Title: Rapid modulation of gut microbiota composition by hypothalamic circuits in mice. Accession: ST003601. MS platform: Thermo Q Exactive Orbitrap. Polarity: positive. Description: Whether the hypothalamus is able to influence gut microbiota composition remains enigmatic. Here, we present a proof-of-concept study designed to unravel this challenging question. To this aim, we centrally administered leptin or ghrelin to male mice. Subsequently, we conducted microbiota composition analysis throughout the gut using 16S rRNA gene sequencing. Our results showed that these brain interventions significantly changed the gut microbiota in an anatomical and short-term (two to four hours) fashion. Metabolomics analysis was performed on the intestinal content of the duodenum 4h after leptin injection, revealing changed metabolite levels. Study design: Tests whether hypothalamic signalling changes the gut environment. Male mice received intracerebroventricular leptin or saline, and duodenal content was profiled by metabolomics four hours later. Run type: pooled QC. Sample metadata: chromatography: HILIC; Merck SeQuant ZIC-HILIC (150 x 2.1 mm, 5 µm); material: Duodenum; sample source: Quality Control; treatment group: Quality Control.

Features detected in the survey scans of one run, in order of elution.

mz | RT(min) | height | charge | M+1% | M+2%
84.044 | 6.49 | 9.6e4 | - | - | -
288.289 | 6.49 | 9.1e4 | - | - | -
330.227 | 6.49 | 6.5e4 | - | - | -
126.020 | 6.49 | 4.2e4 | - | - | -
102.091 | 6.55 | 1.4e6 | - | - | -
442.352 | 6.55 | 9.9e5 | 1 | 24 | -
790.537 | 6.55 | 5.4e5 | 1 | 51 | -
83.080 | 6.55 | 3.2e5 | - | - | -
274.183 | 6.55 | 1.8e5 | - | - | -
788.522 | 6.55 | 1.5e5 | - | - | -
359.192 | 6.55 | 1.4e5 | - | - | -
216.159 | 6.55 | 9.9e4 | - | - | -
258.170 | 6.55 | 9.7e4 | - | - | -
806.605 | 6.55 | 8.6e4 | - | - | -
358.269 | 6.61 | 1.3e6 | 1 | 19 | -
440.337 | 6.61 | 8.4e5 | 1 | 25 | -
444.368 | 6.61 | 6.3e5 | 1 | 31 | -
83.040 | 6.61 | 4.1e5 | - | - | -
782.567 | 6.61 | 1.2e5 | - | - | -
85.393 | 6.61 | 9.0e4 | - | - | -
416.337 | 6.66 | 7.4e5 | 1 | 23 | -
754.570 | 6.66 | 4.8e5 | 1 | 53 | 14
728.558 | 6.66 | 2.7e5 | 1 | 48 | -
782.603 | 6.66 | 2.0e5 | 1 | 50 | -
414.321 | 6.66 | 1.9e5 | - | - | -
796.583 | 6.66 | 1.8e5 | 1 | 47 | -
316.223 | 6.66 | 9.8e4 | - | - | -
398.253 | 6.66 | 8.1e4 | - | - | -
700.526 | 6.72 | 3.2e5 | 1 | 47 | 24
83.066 | 6.72 | 1.2e5 | - | - | -
738.506 | 6.72 | 9.7e4 | - | - | -
130.159 | 6.77 | 4.8e5 | - | - | -
160.133 | 6.77 | 3.7e5 | 1 | 8 | -
83.040 | 6.77 | 3.6e5 | - | - | -
730.536 | 6.77 | 2.6e5 | - | - | -
455.322 | 6.77 | 2.1e5 | - | - | -
758.568 | 6.77 | 1.4e5 | 1 | 61 | -
876.558 | 6.77 | 4.2e4 | - | - | -
730.572 | 6.83 | 8.7e4 | - | - | -
83.046 | 6.83 | 4.5e4 | - | - | -
84.057 | 6.88 | 1.3e6 | - | - | -
772.584 | 6.88 | 5.4e5 | - | - | -
384.274 | 6.88 | 4.2e5 | - | - | -
443.323 | 6.88 | 2.6e5 | - | - | -
386.289 | 6.88 | 2.4e5 | 1 | 37 | -
170.081 | 6.88 | 1.4e5 | - | - | -
83.054 | 6.88 | 1.1e5 | - | - | -
143.126 | 6.88 | 1.1e5 | - | - | -
102.091 | 6.94 | 1.6e6 | - | - | -
279.170 | 6.94 | 1.6e6 | 1 | 14 | -
60.045 | 6.94 | 1.1e6 | - | - | -
462.266 | 6.94 | 1.0e6 | 1 | 32 | 4
154.086 | 6.94 | 9.3e5 | - | - | -
174.124 | 6.94 | 3.5e5 | - | - | -
852.559 | 6.94 | 2.4e5 | 1 | 54 | -
880.589 | 6.94 | 2.1e5 | 1 | 50 | -
316.212 | 6.94 | 1.5e5 | - | - | -
516.258 | 6.94 | 8.6e4 | - | - | -
226.658 | 6.94 | 7.4e4 | - | - | -
576.329 | 6.94 | 6.9e4 | - | - | -
244.154 | 6.94 | 6.0e4 | - | - | -
129.073 | 6.94 | 4.7e4 | - | - | -
489.307 | 6.94 | 4.5e4 | - | - | -
186.149 | 6.94 | 4.2e4 | - | - | -
344.254 | 6.99 | 1.8e6 | 1 | 15 | 2
536.324 | 6.99 | 7.3e5 | 1 | 20 | -
83.080 | 6.99 | 4.5e5 | - | - | -
133.330 | 6.99 | 2.3e5 | - | - | -
61.029 | 6.99 | 1.3e5 | - | - | -
402.284 | 6.99 | 5.4e4 | - | - | -
480.277 | 7.04 | 1.7e6 | - | - | -
128.107 | 7.04 | 1.4e6 | 1 | 8 | -
84.057 | 7.04 | 1.4e6 | 1 | 7 | -
533.367 | 7.04 | 5.5e5 | - | - | -
344.206 | 7.04 | 5.1e5 | - | - | -
533.359 | 7.04 | 4.9e5 | - | - | -
332.244 | 7.04 | 2.3e5 | - | - | -
83.069 | 7.04 | 1.4e5 | - | - | -
533.392 | 7.04 | 1.2e5 | - | - | -
531.310 | 7.10 | 1.3e6 | 1 | 24 | -
203.139 | 7.10 | 3.4e5 | - | - | -
547.304 | 7.10 | 2.6e5 | - | - | -
514.282 | 7.10 | 1.9e5 | - | - | -
92.002 | 7.10 | 1.4e5 | - | - | -
192.159 | 7.10 | 4.0e4 | - | - | -
342.238 | 7.15 | 1.5e6 | 1 | 16 | -
441.307 | 7.15 | 1.1e6 | 1 | 24 | -
118.123 | 7.15 | 9.0e5 | 1 | 8 | -
187.123 | 7.15 | 8.2e5 | - | - | -
374.253 | 7.15 | 5.6e5 | - | - | -
247.165 | 7.15 | 4.7e5 | - | - | -
416.300 | 7.15 | 3.5e5 | - | - | -
202.144 | 7.15 | 2.9e5 | - | - | -
70.065 | 7.15 | 2.2e5 | - | - | -
288.191 | 7.15 | 1.8e5 | - | - | -
85.084 | 7.15 | 1.7e5 | - | - | -
158.096 | 7.15 | 1.3e5 | - | - | -
80.050 | 7.15 | 1.2e5 | - | - | -
170.096 | 7.15 | 8.9e4 | - | - | -
182.154 | 7.15 | 7.4e4 | - | - | -
199.181 | 7.15 | 5.1e4 | - | - | -
110.522 | 7.15 | 4.7e4 | - | - | -
142.123 | 7.21 | 1.1e6 | - | - | -
304.211 | 7.21 | 8.2e5 | 1 | 14 | -
220.108 | 7.21 | 7.6e5 | - | - | -
549.320 | 7.21 | 6.9e5 | 1 | 30 | -
475.291 | 7.21 | 4.7e5 | - | - | -
174.149 | 7.21 | 4.0e5 | - | - | -
173.092 | 7.21 | 1.4e5 | - | - | -
213.160 | 7.21 | 1.1e5 | - | - | -
138.091 | 7.21 | 1.0e5 | - | - | -
346.233 | 7.21 | 9.2e4 | - | - | -
290.159 | 7.21 | 9.1e4 | - | - | -
100.112 | 7.21 | 8.5e4 | - | - | -
185.165 | 7.21 | 7.7e4 | - | - | -
378.238 | 7.26 | 1.1e6 | - | - | -
235.111 | 7.26 | 7.1e5 | - | - | -
170.081 | 7.26 | 3.3e5 | - | - | -
318.209 | 7.26 | 3.1e5 | - | - | -
230.138 | 7.26 | 3.0e5 | - | - | -
120.081 | 7.26 | 2.3e5 | - | - | -
99.092 | 7.26 | 2.2e5 | - | - | -
515.282 | 7.26 | 9.3e4 | - | - | -
135.092 | 7.26 | 6.1e4 | - | - | -
364.222 | 7.26 | 5.2e4 | - | - | -
169.133 | 7.26 | 4.8e4 | - | - | -
162.058 | 7.31 | 1.1e6 | - | - | -
812.543 | 7.31 | 7.4e5 | 1 | 42 | -
152.070 | 7.31 | 5.7e5 | - | - | -
429.307 | 7.31 | 5.4e5 | 1 | 22 | -
836.542 | 7.31 | 5.2e5 | 1 | 47 | -
302.196 | 7.31 | 5.2e5 | - | - | -
79.029 | 7.31 | 5.0e5 | - | - | -
346.331 | 7.31 | 4.6e5 | - | - | -
219.136 | 7.31 | 4.0e5 | - | - | -
159.065 | 7.31 | 3.7e5 | - | - | -
102.055 | 7.31 | 3.1e5 | - | - | -
130.050 | 7.31 | 2.4e5 | - | - | -
656.360 | 7.31 | 2.3e5 | - | - | -
410.209 | 7.31 | 1.9e5 | - | - | -
113.034 | 7.31 | 1.8e5 | - | - | -
187.108 | 7.31 | 1.8e5 | - | - | -
461.278 | 7.31 | 1.7e5 | - | - | -
369.351 | 7.31 | 1.6e5 | - | - | -
572.345 | 7.31 | 1.5e5 | - | - | -
83.051 | 7.31 | 1.4e5 | - | - | -
152.050 | 7.31 | 1.3e5 | - | - | -
228.196 | 7.31 | 1.1e5 | - | - | -
81.048 | 7.31 | 1.0e5 | - | - | -
149.046 | 7.31 | 9.4e4 | - | - | -
428.213 | 7.31 | 8.4e4 | - | - | -
62.037 | 7.31 | 7.6e4 | - | - | -
84.044 | 7.31 | 7.3e4 | - | - | -
166.065 | 7.31 | 6.4e4 | - | - | -
170.117 | 7.31 | 6.3e4 | - | - | -
206.084 | 7.31 | 6.2e4 | - | - | -
68.050 | 7.31 | 5.7e4 | - | - | -
89.042 | 7.37 | 1.4e6 | - | - | -
84.057 | 7.37 | 1.4e6 | - | - | -
270.085 | 7.37 | 1.3e6 | - | - | -
151.061 | 7.37 | 1.2e6 | 1 | 8 | -
108.064 | 7.37 | 5.4e5 | - | - | -
67.042 | 7.37 | 4.5e5 | - | - | -
85.028 | 7.37 | 2.0e5 | - | - | -
101.071 | 7.37 | 1.8e5 | - | - | -
528.375 | 7.37 | 1.7e5 | - | - | -
288.180 | 7.37 | 1.5e5 | - | - | -
400.218 | 7.37 | 1.1e5 | - | - | -
329.181 | 7.37 | 9.3e4 | - | - | -
414.234 | 7.37 | 9.0e4 | - | - | -
92.037 | 7.37 | 6.8e4 | - | - | -
300.201 | 7.37 | 6.6e4 | - | - | -
372.310 | 7.37 | 6.3e4 | - | - | -
294.227 | 7.37 | 6.2e4 | - | - | -
97.063 | 7.37 | 4.7e4 | - | - | -
86.096 | 7.42 | 1.3e6 | - | - | -
60.045 | 7.42 | 1.1e6 | 1 | 4 | 12
514.160 | 7.42 | 1.0e6 | 1 | 27 | -
316.284 | 7.42 | 6.2e5 | - | - | -
112.050 | 7.42 | 5.8e5 | - | - | -
83.040 | 7.42 | 5.0e5 | - | - | -
83.081 | 7.42 | 4.0e5 | - | - | -
499.251 | 7.42 | 3.6e5 | - | - | -
210.112 | 7.42 | 3.0e5 | - | - | -
215.139 | 7.42 | 2.4e5 | - | - | -
387.260 | 7.42 | 2.4e5 | - | - | -
152.107 | 7.42 | 1.4e5 | - | - | -
81.042 | 7.42 | 1.3e5 | - | - | -
82.053 | 7.42 | 1.0e5 | - | - | -
83.071 | 7.42 | 9.5e4 | - | - | -
110.522 | 7.42 | 9.3e4 | - | - | -
184.985 | 7.42 | 8.8e4 | - | - | -
174.112 | 7.42 | 6.6e4 | - | - | -
182.081 | 7.42 | 4.9e4 | - | - | -
139.086 | 7.42 | 4.3e4 | - | - | -
222.097 | 7.48 | 1.6e6 | - | - | -
788.543 | 7.48 | 1.4e6 | 1 | 51 | 16
204.086 | 7.48 | 1.1e6 | - | - | -
350.101 | 7.48 | 6.6e5 | - | - | -
110.020 | 7.48 | 6.4e5 | - | - | -
